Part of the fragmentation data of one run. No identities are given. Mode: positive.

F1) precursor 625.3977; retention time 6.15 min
89.062 [47],
124.083 [13],
131.072 [11],
133.088 [105],
144.079 [26],
147.083 [15],
155.103 [12],
166.093 [12],
177.115 [60],
199.129 [11],
221.141 [19],
259.211 [14],
289.948 [12],
331.959 [21],
351.964 [16],
393.973 [23],
413.980 [21],
415.975 [14],
437.242 [15],
455.991 [27],
475.998 [33],
477.995 [45],
478.288 [21],
478.790 [14],
481.267 [25],
525.295 [25],
540.011 [112],
541.012 [28],
558.022 [37],
569.320 [34],
588.352 [28],
588.855 [16],
613.345 [23],
622.033 [967],
623.036 [257],
625.397 [999]

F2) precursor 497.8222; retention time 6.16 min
87.046 [140],
89.062 [862],
102.070 [97],
124.082 [109],
131.073 [66],
133.088 [999],
134.092 [62],
144.079 [149],
147.083 [518],
149.098 [61],
155.101 [68],
166.093 [86],
173.099 [151],
177.115 [469],
191.109 [265],
221.141 [112],
235.136 [72],
259.208 [146],
261.135 [117],
305.161 [258],
349.187 [293],
393.213 [277],
394.217 [60],
407.209 [92],
437.240 [449],
438.243 [96],
451.233 [166],
465.250 [74],
481.266 [418],
482.270 [75],
495.261 [302],
496.266 [96]

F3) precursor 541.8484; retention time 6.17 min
73.031 [45],
80.057 [58],
87.046 [88],
89.062 [646],
102.070 [136],
124.083 [120],
131.073 [53],
133.088 [999],
134.092 [61],
144.079 [181],
147.083 [261],
155.101 [84],
166.093 [129],
173.098 [112],
175.102 [44],
177.115 [475],
188.106 [70],
191.110 [162],
221.141 [119],
259.208 [105],
305.161 [85],
349.187 [153],
393.213 [196],
437.240 [245],
438.243 [54],
451.235 [58],
481.266 [338],
482.270 [72],
495.262 [122],
525.294 [331],
526.295 [86],
539.288 [214],
540.291 [69]

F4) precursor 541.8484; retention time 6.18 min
80.057 [73],
87.046 [114],
89.062 [673],
102.070 [126],
124.083 [142],
131.073 [79],
133.088 [999],
134.092 [70],
144.079 [198],
147.083 [308],
155.101 [70],
166.093 [113],
173.099 [104],
175.101 [52],
177.115 [486],
178.118 [54],
188.107 [57],
191.109 [172],
221.141 [120],
259.208 [111],
305.159 [88],
349.187 [179],
393.213 [212],
437.240 [268],
438.243 [57],
451.233 [83],
481.266 [361],
482.267 [80],
495.260 [140],
525.293 [351],
526.296 [87],
539.288 [196],
540.292 [55]

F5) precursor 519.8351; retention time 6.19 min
80.057 [67],
87.047 [105],
89.062 [684],
102.070 [135],
124.083 [108],
131.073 [64],
133.088 [999],
134.092 [65],
144.079 [180],
147.083 [392],
155.101 [90],
166.093 [136],
173.099 [122],
175.102 [62],
177.115 [454],
191.109 [183],
221.142 [111],
259.208 [115],
261.134 [56],
305.160 [136],
349.187 [216],
393.213 [238],
407.209 [60],
437.240 [315],
438.243 [71],
451.236 [110],
481.266 [398],
482.270 [92],
495.260 [194]

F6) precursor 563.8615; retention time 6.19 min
87.046 [97],
89.062 [572],
102.070 [117],
124.083 [148],
131.072 [53],
133.088 [999],
134.092 [60],
144.079 [198],
146.096 [53],
147.083 [219],
155.101 [93],
166.093 [160],
173.099 [89],
175.100 [60],
177.115 [493],
188.106 [101],
191.109 [127],
210.120 [56],
221.140 [133],
259.209 [112],
305.160 [66],
349.188 [127],
393.213 [186],
437.240 [226],
438.242 [52],
451.234 [61],
481.267 [289],
482.269 [76],
495.263 [95],
525.292 [349],
526.297 [84],
539.288 [150],
540.290 [53]

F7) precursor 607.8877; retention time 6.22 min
87.047 [110],
89.062 [521],
102.070 [111],
124.082 [111],
131.073 [74],
133.088 [999],
134.092 [62],
144.079 [276],
147.083 [176],
155.101 [86],
166.092 [214],
173.099 [81],
175.099 [64],
177.115 [516],
188.106 [123],
191.109 [82],
199.127 [47],
210.119 [97],
221.141 [185],
259.209 [101],
316.189 [97],
349.185 [56],
393.214 [130],
437.240 [181],
451.234 [55],
481.265 [227],
482.268 [61],
495.262 [59],
525.293 [283],
526.296 [91],
539.286 [73],
566.340 [55],
569.318 [327],
570.322 [97],
583.314 [100]

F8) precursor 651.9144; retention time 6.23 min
87.046 [81],
89.062 [526],
102.069 [63],
124.082 [89],
131.073 [58],
133.088 [999],
134.091 [52],
144.079 [247],
146.096 [46],
147.083 [101],
155.101 [99],
166.093 [240],
173.099 [61],
175.100 [69],
177.115 [585],
178.117 [52],
188.106 [123],
191.109 [67],
199.127 [53],
210.119 [69],
221.140 [136],
259.209 [68],
265.168 [55],
277.219 [70],
393.211 [70],
437.240 [104],
481.266 [184],
525.291 [161],
539.287 [48],
569.321 [234],
570.319 [56],
583.314 [83],
610.366 [54],
613.345 [270],
614.350 [72],
627.341 [65]

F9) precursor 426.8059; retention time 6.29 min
90.057 [422],
91.062 [34],
183.177 [42],
223.140 [112],
224.145 [36],
225.156 [35],
241.149 [141],
242.154 [36],
243.162 [48],
254.212 [49],
257.145 [24],
259.160 [157],
261.176 [64],
266.182 [479],
267.186 [81],
270.176 [38],
272.224 [124],
277.170 [41],
282.180 [41],
284.192 [815],
285.197 [118],
286.199 [27],
288.188 [34],
302.203 [744],
303.208 [132],
304.212 [37],
310.172 [735],
311.174 [116],
320.215 [121],
328.182 [999],
329.185 [186],
346.193 [249],
347.198 [36],
355.233 [34],
373.244 [40],
399.220 [90]

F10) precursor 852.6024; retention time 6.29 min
133.088 [47],
177.115 [23],
254.215 [24],
272.224 [25],
277.219 [40],
284.193 [18],
302.203 [22],
310.172 [112],
311.129 [243],
311.176 [16],
312.132 [29],
316.189 [851],
328.183 [218],
329.186 [29],
346.193 [61],
399.220 [101],
400.222 [15],
417.231 [21],
493.408 [24],
511.419 [29],
537.397 [65],
538.401 [19],
581.387 [999],
582.390 [344],
583.391 [71],
587.404 [15],
599.398 [48],
600.405 [20],
735.495 [36],
736.495 [16],
752.520 [167],
753.522 [90],
754.523 [22],
757.475 [786],
758.478 [314],
759.483 [57]

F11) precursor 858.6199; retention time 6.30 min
316.189 [999],
317.192 [164],
318.194 [20],
587.405 [19],
757.475 [22],
758.478 [57],
759.481 [18]

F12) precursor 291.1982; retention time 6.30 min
72.962 [41],
82.003 [38],
90.057 [50],
95.088 [82],
109.103 [37],
112.007 [54],
112.039 [207],
112.978 [61],
128.002 [121],
142.992 [66],
146.014 [104],
162.048 [38],
164.024 [55],
217.052 [56],
223.141 [209],
225.150 [97],
235.062 [64],
241.151 [307],
243.163 [74],
254.218 [109],
259.162 [306],
260.159 [76],
261.178 [89],
264.167 [110],
266.181 [649],
268.167 [41],
277.171 [73],
282.179 [98],
284.191 [999],
285.198 [97],
288.186 [42]

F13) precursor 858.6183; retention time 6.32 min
316.188 [999],
317.191 [163],
318.194 [18],
587.401 [16],
757.473 [19],
758.477 [52],
759.479 [16]

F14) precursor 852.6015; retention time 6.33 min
133.088 [32],
177.114 [22],
254.213 [19],
272.224 [19],
277.217 [26],
294.206 [19],
302.202 [23],
310.172 [75],
311.129 [259],
312.133 [34],
313.125 [13],
316.188 [999],
317.192 [14],
328.182 [163],
329.139 [14],
329.186 [24],
346.193 [44],
399.220 [62],
493.406 [19],
511.417 [19],
537.396 [46],
538.397 [19],
581.386 [653],
582.392 [249],
583.393 [47],
587.405 [14],
599.398 [32],
600.400 [14],
735.489 [30],
752.519 [125],
753.522 [76],
754.525 [22],
757.474 [735],
758.477 [311],
759.480 [59],
779.456 [15]

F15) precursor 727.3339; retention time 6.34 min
133.088 [17],
165.096 [6],
177.114 [10],
214.156 [7],
233.198 [8],
277.220 [19],
294.203 [6],
313.275 [15],
607.380 [9],
625.395 [22],
626.396 [23],
627.399 [34],
628.407 [13],
724.425 [7],
727.334 [999]

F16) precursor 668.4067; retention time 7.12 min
345.238 [25],
668.406 [999]

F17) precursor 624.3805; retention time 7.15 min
331.955 [19],
393.972 [24],
413.977 [20],
415.973 [17],
455.990 [27],
475.995 [23],
477.991 [46],
540.006 [126],
541.010 [16],
558.017 [36],
622.029 [999],
624.380 [845]

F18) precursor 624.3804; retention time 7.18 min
331.954 [14],
393.971 [25],
413.977 [16],
415.975 [16],
455.988 [27],
475.994 [20],
477.991 [45],
540.006 [120],
541.008 [15],
558.019 [35],
622.029 [999],
624.380 [374]

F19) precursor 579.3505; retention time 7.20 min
87.046 [6],
579.351 [999]

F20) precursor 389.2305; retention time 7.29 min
343.227 [57],
389.231 [999]

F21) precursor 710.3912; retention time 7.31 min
86.008 [10],
89.060 [11],
130.034 [12],
133.087 [30],
165.092 [12],
174.057 [8],
193.086 [8],
218.082 [9],
233.190 [16],
234.195 [12],
277.214 [17],
343.227 [9],
651.413 [19],
652.407 [11],
691.460 [8],
707.447 [16],
708.459 [7],
710.391 [999]

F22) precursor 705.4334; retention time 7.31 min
80.056 [120],
86.008 [696],
89.060 [120],
90.066 [138],
121.065 [442],
130.034 [808],
133.089 [345],
147.082 [216],
149.098 [182],
165.093 [713],
174.059 [925],
175.093 [121],
177.136 [179],
191.111 [186],
193.085 [164],
209.117 [243],
211.131 [118],
218.086 [910],
233.190 [999],
235.132 [141],
259.210 [127],
262.115 [475],
277.219 [999],
278.221 [409],
303.233 [191],
306.137 [220],
321.242 [343],
343.226 [268],
344.223 [127],
576.282 [127],
703.367 [189],
705.434 [984]

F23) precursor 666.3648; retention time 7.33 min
89.063 [7],
133.087 [22],
147.081 [9],
177.114 [8],
220.088 [8],
233.192 [14],
277.217 [34],
278.223 [8],
343.225 [10],
607.383 [25],
608.388 [11],
647.447 [11],
664.408 [8],
666.364 [999]

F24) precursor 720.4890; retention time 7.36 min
89.060 [46],
101.061 [999],
102.065 [67],
121.065 [77],
133.087 [54],
145.088 [71],
147.082 [32],
149.098 [19],
163.112 [35],
165.092 [72],
175.077 [21],
175.099 [23],
177.115 [16],
189.112 [21],
191.110 [49],
193.088 [59],
193.130 [18],
209.120 [19],
211.133 [18],
233.138 [121],
233.191 [299],
234.196 [41],
259.209 [24],
277.159 [30],
277.217 [380],
278.222 [66],
322.252 [18],
333.276 [17],
703.467 [23],
704.469 [23],
720.485 [596]

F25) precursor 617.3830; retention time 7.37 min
86.008 [65],
89.061 [51],
121.066 [127],
130.033 [209],
133.087 [75],
165.092 [84],
174.060 [158],
209.118 [53],
218.084 [127],
233.192 [168],
269.938 [61],
277.218 [272],
278.221 [61],
287.948 [57],
289.943 [70],
290.926 [47],
291.944 [47],
329.960 [48],
331.956 [130],
349.966 [66],
351.960 [113],
353.962 [49],
373.967 [85],
391.980 [56],
393.972 [227],
413.981 [135],
415.976 [118],
416.962 [56],
455.985 [205],
457.981 [87],
475.992 [274],
477.990 [385],
540.005 [999],
541.004 [76],
558.017 [361],
617.385 [98]

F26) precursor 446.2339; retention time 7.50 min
109.046 [47],
121.065 [51],
194.031 [32],
233.191 [37],
443.338 [59],
444.337 [50],
446.234 [999]

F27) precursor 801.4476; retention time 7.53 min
69.035 [103],
113.061 [235],
113.109 [18],
114.063 [12],
115.075 [33],
120.081 [13],
133.087 [14],
146.096 [25],
158.097 [13],
164.107 [49],
200.142 [20],
201.150 [24],
202.158 [15],
226.218 [12],
227.051 [33],
233.189 [18],
247.159 [11],
252.196 [31],
254.212 [999],
255.215 [185],
346.275 [34],
392.207 [37],
393.210 [11],
394.203 [14],
409.215 [70],
410.216 [24],
463.230 [25],
494.303 [49],
495.308 [31],
538.518 [19],
610.377 [13],
645.404 [756],
646.409 [313],
647.406 [112],
648.411 [17],
799.522 [21]

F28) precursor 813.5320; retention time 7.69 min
133.087 [10],
177.113 [6],
184.077 [10],
809.552 [10],
810.557 [17],
811.570 [11],
813.533 [999]

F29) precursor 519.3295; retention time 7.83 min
519.208 [29],
519.268 [185],
519.330 [999]

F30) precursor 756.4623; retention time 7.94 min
89.062 [53],
117.091 [18],
133.089 [72],
144.078 [25],
177.113 [42],
263.152 [17],
325.212 [38],
712.444 [44],
712.936 [108],
753.495 [23],
754.486 [18],
756.463 [999]

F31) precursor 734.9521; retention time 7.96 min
89.061 [42],
133.087 [29],
144.079 [17],
166.092 [34],
177.112 [47],
306.285 [39],
375.225 [16],
379.282 [19],
690.920 [35],
691.423 [17],
734.952 [999]

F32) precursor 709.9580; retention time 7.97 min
89.060 [608],
133.087 [999],
177.114 [332],
188.101 [106],
219.122 [110],
233.192 [119],
243.122 [107],
304.262 [125],
325.215 [126],
479.242 [104],
668.424 [104]

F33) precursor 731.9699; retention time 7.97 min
89.062 [580],
133.087 [557],
144.077 [176],
175.096 [222],
177.111 [207],
221.137 [186],
239.113 [165],
265.124 [165],
690.419 [999],
690.924 [603],
691.424 [168]

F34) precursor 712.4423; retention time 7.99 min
89.062 [14],
133.089 [71],
200.110 [15],
233.194 [14],
325.218 [35],
668.411 [39],
668.905 [46],
669.419 [34],
709.459 [17],
712.443 [999]

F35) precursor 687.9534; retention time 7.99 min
89.062 [630],
133.088 [999],
166.094 [239],
177.115 [395],
213.094 [278],
239.111 [276],
325.217 [788],
437.239 [320],
655.400 [198],
685.400 [315],
686.390 [258]

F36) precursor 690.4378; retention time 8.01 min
89.067 [16],
124.086 [16],
128.956 [21],
133.089 [32],
325.219 [58],
646.912 [76],
647.405 [33],
690.437 [999]

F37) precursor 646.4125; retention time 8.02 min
89.061 [17],
133.089 [32],
177.122 [12],
239.109 [19],
243.125 [9],
315.180 [10],
317.216 [9],
325.219 [9],
419.237 [10],
481.274 [15],
482.266 [9],
519.278 [16],
587.306 [9],
643.397 [12],
644.032 [9],
646.410 [999]

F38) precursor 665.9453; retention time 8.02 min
87.042 [168],
89.061 [278],
128.956 [160],
133.089 [999],
177.118 [297],
233.199 [303],
239.110 [212],
265.129 [162],
277.222 [623],
319.209 [168],
325.219 [392],
624.397 [303]

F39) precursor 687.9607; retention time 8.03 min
89.062 [313],
133.090 [667],
233.191 [284],
243.130 [251],
325.218 [667],
646.414 [999],
646.915 [960],
647.414 [345],
686.454 [255]

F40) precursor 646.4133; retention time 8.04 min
89.063 [29],
133.090 [22],
144.081 [15],
177.120 [10],
200.106 [11],
213.097 [11],
349.194 [11],
525.302 [21],
611.371 [10],
643.904 [10],
644.029 [15],
646.411 [999]

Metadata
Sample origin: Homo sapiens
Mass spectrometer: maXis
Study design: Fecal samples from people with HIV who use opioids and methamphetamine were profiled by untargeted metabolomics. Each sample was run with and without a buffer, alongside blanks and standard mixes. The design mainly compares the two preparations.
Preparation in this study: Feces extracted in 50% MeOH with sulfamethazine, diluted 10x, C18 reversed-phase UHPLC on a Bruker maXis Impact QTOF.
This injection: method: C18 RP-UHPLC, Bruker maXis Impact; material: feces; clinical group: HIV infection with opioid and methamphetamine addiction; extract: 50% methanol; treatment: with buffer
Study: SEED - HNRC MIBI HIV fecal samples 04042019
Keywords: CMI, SEED, HIV, fecal, Human
